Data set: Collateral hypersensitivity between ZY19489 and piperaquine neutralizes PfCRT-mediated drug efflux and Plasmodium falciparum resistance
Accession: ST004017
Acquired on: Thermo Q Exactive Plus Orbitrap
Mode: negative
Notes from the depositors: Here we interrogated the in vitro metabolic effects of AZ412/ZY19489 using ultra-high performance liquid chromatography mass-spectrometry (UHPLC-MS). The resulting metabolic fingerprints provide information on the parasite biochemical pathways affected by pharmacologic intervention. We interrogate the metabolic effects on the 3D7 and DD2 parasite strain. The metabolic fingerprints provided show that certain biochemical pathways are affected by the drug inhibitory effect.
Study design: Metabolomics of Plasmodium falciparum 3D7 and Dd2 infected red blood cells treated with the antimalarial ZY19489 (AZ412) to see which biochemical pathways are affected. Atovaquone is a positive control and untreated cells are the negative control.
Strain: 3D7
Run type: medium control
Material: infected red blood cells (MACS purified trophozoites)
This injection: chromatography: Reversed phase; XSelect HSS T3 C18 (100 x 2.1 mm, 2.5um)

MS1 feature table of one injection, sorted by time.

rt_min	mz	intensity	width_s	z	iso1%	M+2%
20.46	353.254	6.2e4	3	-	-	-
20.47	302.235	7.0e5	6	1	17	-
20.47	484.413	4.8e5	6	1	27	-
20.47	437.340	2.3e5	12	-	-	-
20.47	460.369	1.7e5	6	-	-	-
20.47	384.277	1.3e5	33	-	-	-
20.47	369.313	7.3e4	8	-	-	-
20.47	442.294	7.2e4	15	-	-	-
20.47	338.212	6.5e4	4	-	-	-
20.47	443.287	6.3e4	5	-	-	-
20.47	324.256	6.1e4	22	-	-	-
20.48	332.224	5.4e5	11	1	22	-
20.48	433.358	2.1e5	6	1	28	-
20.48	405.314	1.8e5	21	-	-	-
20.48	375.280	1.6e5	22	-	-	-
20.48	315.255	1.2e5	5	-	-	-
20.48	467.387	1.2e5	10	-	-	-
20.48	413.297	1.0e5	6	-	-	-
20.48	456.254	1.0e5	42	-	-	-
20.48	363.267	1.0e5	60	-	-	-
20.48	400.308	8.0e4	14	-	-	-
20.48	474.228	7.0e4	5	-	-	-
20.48	381.272	6.8e4	4	-	-	-
20.48	410.365	6.4e4	9	-	-	-
20.48	406.260	6.4e4	19	-	-	-
20.48	554.492	6.2e4	8	-	-	-
20.48	360.232	6.0e4	11	-	-	-
20.49	335.212	4.2e5	11	-	-	-
20.49	457.403	3.2e5	7	1	30	-
20.49	379.275	2.5e5	5	-	-	-
20.49	298.240	1.6e5	8	-	-	-
20.49	390.339	1.0e5	5	-	-	-
20.49	380.293	6.2e4	5	-	-	-
20.49	485.223	6.1e4	5	-	-	-
20.50	404.282	5.8e5	5	1	23	-
20.50	464.303	2.4e5	6	1	25	-
20.50	517.441	1.5e5	11	-	-	-
20.50	446.275	1.3e5	4	-	-	-
20.51	424.345	4.4e5	8	1	26	45
20.51	404.222	1.3e5	5	-	-	-
20.51	254.177	1.1e5	5	-	-	-
20.51	369.249	6.9e4	5	-	-	-
20.51	435.355	5.8e4	5	-	-	-
20.52	374.235	2.0e5	6	1	25	-
20.52	316.170	1.8e5	5	-	-	-
20.52	443.270	1.4e5	20	-	-	-
20.52	400.300	7.1e4	5	-	-	-
20.52	318.167	5.9e4	4	-	-	-
20.53	393.350	4.9e5	5	1	29	-
20.53	378.230	3.0e5	6	1	21	-
20.53	423.288	2.0e5	14	1	27	-
20.53	537.392	9.9e4	7	-	-	-
20.53	326.199	9.3e4	6	-	-	-
20.53	513.348	7.9e4	6	-	-	-
20.53	410.293	7.0e4	53	-	-	-
20.53	354.185	6.3e4	3	-	-	-
20.54	481.402	5.2e5	14	-	-	-
20.54	523.377	4.6e5	5	1	28	-
20.54	407.293	2.7e5	11	1	24	-
20.54	362.235	2.5e5	7	1	22	-
20.54	254.250	2.1e5	5	-	-	-
20.54	493.330	1.5e5	16	-	-	-
20.54	559.353	1.5e5	5	1	30	-
20.54	475.319	1.3e5	22	-	-	-
20.54	408.241	7.7e4	6	-	-	-
20.55	397.309	5.6e5	6	1	24	-
20.55	373.264	3.1e5	6	1	20	33
20.55	433.309	3.0e5	6	1	29	-
20.55	414.299	2.9e5	6	1	25	-
20.55	469.285	2.0e5	6	1	25	26
20.55	420.277	1.8e5	38	1	27	-
20.55	393.254	1.7e5	6	-	-	-
20.55	337.209	1.3e5	11	-	-	-
20.55	362.271	1.0e5	5	-	-	-
20.55	437.376	8.3e4	7	-	-	-
20.55	345.241	7.0e4	6	-	-	-
20.55	336.215	6.9e4	9	-	-	-
20.55	427.238	6.1e4	5	-	-	-
20.56	365.282	5.7e5	6	1	22	-
20.56	359.256	5.7e5	5	1	18	-
20.56	401.259	4.5e5	11	1	16	33
20.56	372.240	8.9e4	12	-	-	-
20.56	290.177	8.3e4	8	-	-	-
20.56	447.325	7.7e4	47	-	-	-
20.56	418.262	6.3e4	17	-	-	-
20.56	426.288	6.2e4	14	-	-	-
20.57	344.245	6.8e5	6	1	19	-
20.57	305.177	3.5e5	6	1	20	-
20.57	313.182	3.3e5	5	1	22	-
20.57	531.456	1.8e5	10	-	-	-
20.57	374.248	1.3e5	13	-	-	-
20.57	536.409	7.8e4	9	-	-	-
20.57	358.240	7.3e4	8	-	-	-
20.57	429.254	6.7e4	8	-	-	-
20.58	355.298	2.0e5	14	1	26	-
20.58	366.266	1.5e5	15	-	-	-
20.58	747.521	1.3e5	62	-	-	-
20.58	420.361	1.1e5	6	-	-	-
20.58	460.308	9.6e4	4	-	-	-
20.58	416.313	9.2e4	11	-	-	-
20.58	303.238	7.7e4	4	-	-	-
20.58	399.361	6.9e4	6	-	-	-
20.58	334.204	6.3e4	5	-	-	-
20.58	436.264	6.2e4	4	-	-	-
20.59	439.275	5.6e5	5	1	27	31
20.59	414.316	2.7e5	8	-	-	-
20.59	482.406	1.6e5	13	-	-	-
20.59	265.229	6.6e4	6	-	-	-
20.59	263.166	6.5e4	3	-	-	-
20.60	429.371	1.3e5	9	-	-	-
20.60	535.377	7.0e4	64	-	-	-
20.60	468.346	6.8e4	19	-	-	-
20.60	414.243	6.4e4	22	-	-	-
20.61	491.351	8.2e4	88	-	-	-
20.61	390.265	6.0e4	17	-	-	-
20.62	346.261	3.6e5	5	1	20	12
20.62	477.335	2.7e5	13	1	25	-
20.62	453.291	2.0e5	6	1	29	29
20.62	389.283	1.8e5	7	1	28	-
20.62	329.246	6.9e4	11	-	-	-
20.63	455.387	6.9e5	5	1	28	-
20.63	431.342	2.1e5	5	1	24	32
20.63	344.224	1.4e5	5	-	-	-
20.63	349.228	7.1e4	15	-	-	-
20.63	503.314	7.1e4	23	-	-	-
20.63	456.302	6.9e4	21	-	-	-
20.63	488.244	6.7e4	4	-	-	-
20.63	435.246	6.3e4	4	-	-	-
20.64	271.229	4.6e5	9	1	17	-
20.64	322.240	1.8e5	19	-	-	-
20.64	323.235	1.7e5	6	-	-	-
20.64	433.249	1.7e5	6	-	-	-
20.64	441.371	1.6e5	7	-	-	-
20.64	452.303	1.2e5	7	-	-	-
20.64	299.224	9.3e4	5	-	-	-
20.64	417.326	7.5e4	8	-	-	-
20.64	437.281	7.4e4	4	-	-	-
20.64	556.435	6.9e4	9	-	-	-
20.64	454.330	6.9e4	12	-	-	-
20.64	485.223	6.4e4	5	-	-	-
20.65	428.259	2.5e5	5	1	30	34
20.65	498.429	2.4e5	21	1	31	-
20.65	526.460	1.8e5	18	1	34	-
20.65	460.249	1.6e5	9	1	24	29
20.65	532.390	1.0e5	8	-	-	-
20.65	493.411	1.0e5	11	-	-	-
20.65	427.311	7.6e4	9	-	-	-
20.65	279.209	6.7e4	9	-	-	-
20.65	402.307	6.2e4	11	-	-	-
20.65	480.346	6.0e4	46	-	-	-
20.66	451.356	1.8e5	17	1	32	-
20.66	476.291	1.3e5	5	-	-	-
20.66	332.261	8.0e4	4	-	-	-
20.66	428.322	7.2e4	28	-	-	-
20.66	331.241	6.9e4	12	-	-	-
20.67	421.309	5.2e5	9	1	26	-
20.67	309.175	3.4e5	5	1	17	-
20.67	411.361	1.5e5	6	-	-	-
20.67	256.193	1.4e5	6	-	-	-
20.67	440.314	1.3e5	6	-	-	-
20.67	392.246	1.1e5	9	-	-	-
20.67	447.363	1.1e5	5	-	-	-
20.67	502.416	7.1e4	18	-	-	-
20.67	456.273	6.8e4	26	-	-	-
20.67	405.272	6.3e4	11	-	-	-
20.67	316.250	5.8e4	11	-	-	-
20.68	385.345	4.9e5	5	1	25	-
20.68	492.407	3.1e5	12	-	-	-
20.68	415.355	2.4e5	6	1	26	-
20.68	333.256	7.6e4	18	-	-	-
20.68	336.196	7.5e4	5	-	-	-
20.68	391.311	6.9e4	4	-	-	-
20.68	469.402	6.6e4	11	-	-	-
20.68	391.262	6.3e4	24	-	-	-
20.68	458.289	6.1e4	12	-	-	-
20.69	390.291	4.1e5	5	-	-	-
20.69	403.239	3.3e5	10	1	21	32
20.69	360.241	2.2e5	6	1	23	-
20.69	392.288	1.2e5	5	-	-	-
20.70	427.283	6.2e5	8	1	24	-
20.70	523.377	4.6e5	6	1	32	-
20.70	348.256	4.4e5	8	1	25	-
20.70	414.335	4.0e5	5	1	24	-
20.70	328.251	3.7e5	6	1	22	-
20.70	252.161	1.9e5	6	-	-	-
20.70	431.306	1.8e5	9	1	30	-
20.70	473.397	1.4e5	15	1	30	-
20.70	354.314	9.9e4	5	-	-	-
20.70	489.335	8.3e4	68	-	-	-
20.70	297.244	7.2e4	6	-	-	-
20.70	413.267	6.6e4	14	-	-	-
20.71	485.280	3.0e5	5	1	23	26
20.71	383.293	2.8e5	27	-	-	-
20.71	559.353	9.8e4	5	-	-	-
20.71	430.302	6.7e4	12	-	-	-
20.71	309.256	6.3e4	4	-	-	-
20.72	279.164	3.5e5	5	-	-	-
20.72	450.288	1.6e5	20	-	-	-
20.72	394.274	1.5e5	9	-	-	-
20.72	390.266	1.2e5	11	-	-	-
